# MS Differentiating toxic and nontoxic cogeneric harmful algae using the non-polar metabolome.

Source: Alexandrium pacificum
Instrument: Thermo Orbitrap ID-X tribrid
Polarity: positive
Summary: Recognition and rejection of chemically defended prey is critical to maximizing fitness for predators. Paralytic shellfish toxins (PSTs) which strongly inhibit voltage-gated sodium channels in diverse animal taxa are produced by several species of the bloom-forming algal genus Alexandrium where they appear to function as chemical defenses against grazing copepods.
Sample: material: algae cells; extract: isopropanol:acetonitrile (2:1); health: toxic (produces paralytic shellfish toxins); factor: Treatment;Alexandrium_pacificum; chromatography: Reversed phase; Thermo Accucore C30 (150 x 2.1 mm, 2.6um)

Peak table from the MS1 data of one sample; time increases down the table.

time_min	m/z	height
7.77	972.837	5.6e5
7.77	983.789	5.4e5
7.77	1041.713	4.4e5
7.77	1146.848	4.3e5
7.77	1031.874	4.0e5
7.78	917.743	3.5e6
7.78	1134.870	2.8e6
7.78	850.786	1.6e6
7.78	672.596	1.5e6
7.78	1475.103	1.5e6
7.78	957.774	6.0e5
7.78	930.754	5.8e5
7.78	849.838	5.7e5
7.78	1851.194	4.4e5
7.79	762.734	8.5e5
7.79	1693.425	8.5e5
7.79	1501.118	4.9e5
7.80	493.408	7.6e5
7.80	698.666	6.6e5
7.80	1439.444	6.1e5
7.80	1699.387	5.1e5
7.80	1001.752	3.9e5
7.81	926.817	3.4e6
7.81	1572.429	3.1e6
7.81	1498.109	1.5e6
7.81	1600.440	1.1e6
7.81	928.824	7.1e5
7.81	1139.825	5.3e5
7.81	789.753	4.6e5
7.81	1568.386	4.1e5
7.81	1597.021	4.0e5
7.81	821.742	1.1e6
7.81	771.648	8.0e5
7.81	1599.440	4.8e5
7.81	1617.398	4.6e5
7.81	1643.508	4.3e5
7.81	1645.506	3.9e5
7.81	1438.443	3.8e5
7.82	1622.352	4.9e5
7.83	1046.817	7.0e5
7.83	871.758	5.3e5
7.83	1165.841	4.6e5
7.83	998.854	4.3e5
7.84	928.775	3.4e6
7.84	492.405	2.1e6
7.84	479.392	1.6e6
7.84	1160.885	1.5e6
7.84	932.807	4.3e5
7.84	1025.757	4.3e5
7.84	1091.883	3.9e5
7.85	1148.864	2.3e6
7.85	1587.164	1.1e6
7.85	1586.161	6.5e5
7.85	909.731	6.4e5
7.85	948.799	6.4e5
7.85	988.869	5.3e5
7.85	1142.844	4.8e5
7.85	413.266	4.7e5
7.85	750.559	4.5e5
7.85	1560.146	4.1e5
7.85	1141.841	4.1e5
7.85	1487.200	4.0e5
7.86	906.755	2.1e6
7.86	925.726	1.8e6
7.86	975.741	1.6e6
7.86	1004.864	1.4e6
7.86	991.852	1.3e6
7.86	932.770	1.1e6
7.86	866.781	1.0e6
7.86	857.742	9.5e5
7.86	974.854	8.0e5
7.86	1461.184	5.1e5
7.86	916.776	5.0e5
7.86	1555.263	4.1e5
7.86	976.890	3.7e5
7.87	1136.885	2.1e6
7.87	892.797	1.7e6
7.87	1054.880	1.3e6
7.87	880.718	1.1e6
7.87	962.875	8.0e5
7.87	868.796	5.8e5
7.87	754.729	5.2e5
7.88	849.694	2.5e6
7.88	1040.864	2.3e6
7.88	946.777	1.6e6
7.88	1073.836	8.5e5
7.88	886.786	6.3e5
7.88	684.650	5.4e5
7.89	1624.368	9.4e5
7.89	1072.833	7.5e5
7.89	917.827	4.5e5
7.90	876.765	2.4e6
7.90	847.749	2.4e6
7.90	1650.384	7.1e5
7.90	900.801	7.1e5
7.90	1488.115	6.5e5
7.90	891.666	4.4e5
7.90	840.656	4.3e5
7.91	1645.427	3.1e6
7.91	922.786	2.3e6
7.91	926.781	2.1e6
7.91	1674.384	1.6e6
7.91	1771.475	1.4e6
7.91	898.767	1.2e6
7.91	173.448	1.1e6
7.91	1643.413	8.7e5
7.91	545.457	5.5e5
7.91	1593.397	4.7e5
7.91	372.319	4.1e5
7.91	967.698	3.9e5
7.92	830.724	1.7e6
7.92	874.786	1.7e6
7.92	1700.399	1.5e6
7.92	523.472	1.2e6
7.92	950.817	1.1e6
7.92	1750.415	1.0e6
7.92	840.765	8.1e5
7.92	1693.429	7.7e5
7.92	1113.889	7.1e5
7.92	524.475	6.9e5
7.92	860.771	6.4e5
7.92	549.488	6.1e5
7.92	573.488	4.9e5
7.92	909.766	4.8e5
7.93	856.739	1.7e6
7.93	924.802	1.6e6
7.93	1486.109	1.5e6
7.93	173.449	1.3e6
7.93	1513.463	9.6e5
7.93	890.672	4.1e5
7.93	1512.462	4.0e5
7.93	910.786	7.3e5
7.94	780.708	2.2e6
7.94	754.692	1.9e6
7.94	1723.466	1.6e6
7.94	1724.400	1.0e6
7.94	831.727	8.4e5
7.94	1501.216	7.7e5
7.94	1188.913	6.9e5
7.94	941.682	5.6e5
7.94	839.653	4.2e5
7.94	861.774	3.8e5
7.95	764.749	2.5e6
7.95	1574.161	2.1e6
7.95	865.870	1.6e6
7.95	1475.200	1.3e6
7.95	1674.458	9.0e5
7.95	1727.417	8.0e5
7.95	1001.873	6.8e5
7.95	536.438	6.3e5
7.95	1038.885	6.0e5
7.95	1112.885	5.8e5
7.95	1086.869	5.2e5
7.95	1080.895	4.5e5
7.96	790.765	2.3e6
7.96	1024.869	9.5e5
7.96	686.612	9.1e5
7.96	975.856	4.8e5
7.96	766.650	4.6e5
7.96	1001.757	3.8e5
7.97	851.854	1.9e6
7.97	1773.485	1.7e6
7.97	1016.864	1.7e6
7.97	877.870	1.4e6
7.97	1030.880	1.3e6
7.97	1797.491	8.8e5
7.97	949.794	7.5e5
7.97	974.817	6.6e5
7.97	874.767	5.9e5
7.97	959.746	5.9e5
7.97	1776.431	4.9e5
7.97	1851.257	4.4e5
7.97	1098.849	4.4e5
7.97	824.770	3.9e5
7.98	1174.880	2.1e6
7.98	1823.506	1.2e6
7.98	891.886	1.0e6
7.98	1014.885	7.0e5
7.98	1054.880	6.7e5
7.98	1828.462	6.2e5
7.98	941.700	6.0e5
7.98	1850.526	5.9e5
7.98	943.843	4.6e5
7.99	951.741	1.4e6
7.99	1000.869	8.1e5
7.99	976.833	7.2e5
7.99	962.817	6.2e5
7.99	854.760	5.9e5
7.99	807.727	5.6e5
7.99	935.746	4.5e5
7.99	993.713	4.4e5
8.00	1162.901	2.7e6
8.00	1040.864	1.3e6
8.00	975.741	1.1e6
8.00	932.770	1.0e6
8.00	493.408	7.1e5
8.00	436.342	4.9e5
8.00	975.821	4.7e5
8.00	448.327	4.4e5
8.00	1232.980	4.0e5
8.01	944.770	3.2e6
8.01	1186.901	1.2e6
8.01	1167.856	5.5e5
8.01	902.760	5.1e5
8.02	413.266	4.4e5
8.03	1138.901	1.7e6
8.03	806.724	1.0e6
8.03	1614.192	5.4e5
8.03	1194.875	5.2e5
8.04	873.764	3.3e6
8.04	966.848	1.4e6
8.04	858.755	1.1e6
8.04	1702.416	8.5e5
8.04	1729.434	6.9e5
8.04	1140.909	5.9e5
8.04	1115.904	5.0e5
8.04	891.684	4.6e5
8.04	1697.460	1.2e6
8.04	901.726	1.0e6
8.04	901.806	6.5e5
8.04	865.669	4.2e5
8.04	1754.440	3.9e5
8.04	1678.408	3.8e5
8.05	1671.445	1.1e6
8.05	1673.452	8.6e5
8.05	911.747	8.2e5
8.05	1206.854	6.0e5
8.05	886.786	5.4e5
8.05	934.786	5.3e5
8.06	972.802	2.7e6
8.06	978.848	1.7e6
8.06	976.869	1.6e6
8.06	899.710	1.5e6
8.06	984.838	1.4e6
8.06	1164.917	1.4e6
8.06	1500.124	1.1e6
8.06	1810.531	8.9e5
8.06	1783.512	5.6e5
8.06	1270.974	5.2e5
8.06	934.822	5.0e5
8.06	1809.527	4.8e5
8.06	1676.400	4.1e5
8.07	964.833	2.6e6
8.07	961.762	2.1e6
8.07	858.755	1.6e6
8.07	852.765	1.5e6
8.07	990.885	1.0e6
8.07	1747.476	8.6e5
8.07	826.750	8.1e5
8.07	1627.388	7.2e5
8.07	1586.481	5.2e5
8.07	922.843	4.2e5
8.08	832.739	3.2e6
8.08	908.771	3.1e6
8.08	1040.901	3.0e6
8.08	1720.466	2.4e6
8.08	1621.429	1.4e6
8.08	1647.443	1.1e6
8.08	1672.448	9.5e5
8.08	1595.413	6.5e5
8.08	903.821	4.2e5
8.08	1626.384	4.0e5
8.08	1738.451	4.0e5
8.08	1284.989	3.7e5
8.09	808.754	1.6e6
8.09	1139.904	1.4e6
8.09	949.795	9.2e5
8.09	1733.496	9.1e5
8.09	1707.481	8.5e5
8.09	549.488	8.0e5
8.09	798.736	5.8e5
8.09	1677.403	5.4e5
8.09	983.818	3.9e5
8.10	797.733	3.2e6
8.10	1571.413	2.4e6
8.10	707.634	1.9e6
8.10	1550.353	1.8e6
8.10	1576.369	1.1e6
8.10	850.786	9.0e5
8.10	523.472	7.6e5
8.10	495.441	7.4e5
8.10	724.661	5.9e5
8.10	1193.872	5.3e5
8.10	836.770	4.8e5
8.10	1205.851	4.5e5
8.10	1475.334	3.9e5
8.11	1188.917	3.1e6
8.11	1519.382	1.5e6
8.11	1525.341	8.3e5
8.11	867.667	3.9e5
8.12	1158.985	5.2e5
8.13	1482.273	1.8e6
8.13	1456.257	1.6e6
8.13	1597.427	7.0e5
8.13	1142.923	4.5e5
8.14	854.760	2.4e6
8.14	944.770	8.6e5
8.14	928.775	5.0e5
8.14	1674.461	4.2e5
8.15	173.448	9.8e5
8.15	721.557	8.7e5
8.15	714.643	6.0e5
8.15	1624.448	5.3e5
8.15	1589.181	5.3e5
8.15	727.638	3.3e6
8.15	1508.288	2.2e6
8.15	1553.348	2.0e6
8.15	1579.364	1.8e6
8.15	741.654	1.4e6
8.15	849.764	1.2e6
8.15	873.765	1.2e6
8.15	1700.478	6.2e5
8.15	1132.927	4.9e5
8.15	968.855	4.2e5
8.16	1090.904	2.1e6
8.16	1529.348	2.1e6
8.16	726.643	1.8e6
8.16	1214.932	1.5e6
8.16	1118.911	9.2e5
8.16	173.449	9.0e5
8.16	1584.319	7.1e5
8.16	1534.304	7.0e5
8.16	1024.833	6.9e5
8.16	413.308	6.2e5
8.16	1068.895	5.8e5
8.16	1309.031	4.3e5
8.17	742.674	1.8e6
8.17	825.695	1.8e6
8.17	849.774	7.0e5
8.17	1558.304	5.9e5
8.17	1681.411	5.7e5
8.17	1064.885	5.3e5
8.18	905.836	2.2e6
8.18	1731.426	7.4e5
8.18	1133.930	7.0e5
8.18	894.813	6.5e5
8.18	1095.860	6.4e5
8.18	750.559	4.8e5
8.19	982.822	2.1e6
8.19	1053.788	1.1e6
8.19	934.786	6.6e5
8.19	932.807	5.9e5
8.19	884.770	5.4e5
8.20	907.794	1.0e6
8.20	1202.911	9.9e5
8.21	413.266	4.3e5
8.22	1190.932	1.9e6
8.22	958.822	1.7e6
8.22	1794.485	1.4e6
8.22	1215.936	1.3e6
8.22	1560.319	1.1e6
8.22	1556.367	1.1e6
8.22	1602.192	5.2e5
8.23	899.790	1.6e6
8.23	920.828	5.9e5
8.23	1605.380	5.2e5
8.24	972.801	3.3e6
8.24	904.776	8.4e5
8.25	952.823	7.8e5
8.25	914.817	5.8e5
8.26	900.802	2.9e6
8.26	1032.896	1.2e6
8.26	928.833	1.2e6
8.26	1649.459	7.9e5
8.26	865.806	5.5e5
8.26	1733.462	5.2e5
8.26	1832.493	5.0e5
8.26	1853.553	4.2e5
8.26	945.713	3.8e5
8.26	1827.538	3.3e6
8.26	1675.475	2.8e6
8.26	1018.880	2.1e6
8.26	978.849	1.6e6
8.26	1088.885	1.4e6
8.26	1033.899	1.3e6
8.26	1782.475	1.2e6
8.26	1706.446	1.0e6
8.26	577.519	8.8e5
8.26	943.715	8.6e5
8.26	1699.475	8.2e5
8.26	910.786	7.2e5
8.26	940.869	7.2e5
8.26	573.488	6.9e5
8.26	963.812	6.9e5
8.26	951.809	6.8e5
8.26	1614.192	6.1e5
8.26	964.833	5.3e5
8.26	977.836	5.0e5
8.26	867.684	4.4e5
8.27	808.739	2.0e6
8.27	1167.936	1.3e6
8.27	173.448	1.2e6
8.27	926.853	1.1e6
8.27	1854.557	9.0e5
8.27	1730.446	8.0e5
8.27	551.503	7.6e5
8.27	882.792	7.1e5
8.27	939.821	6.9e5
8.27	1762.531	6.5e5
8.27	965.836	5.8e5
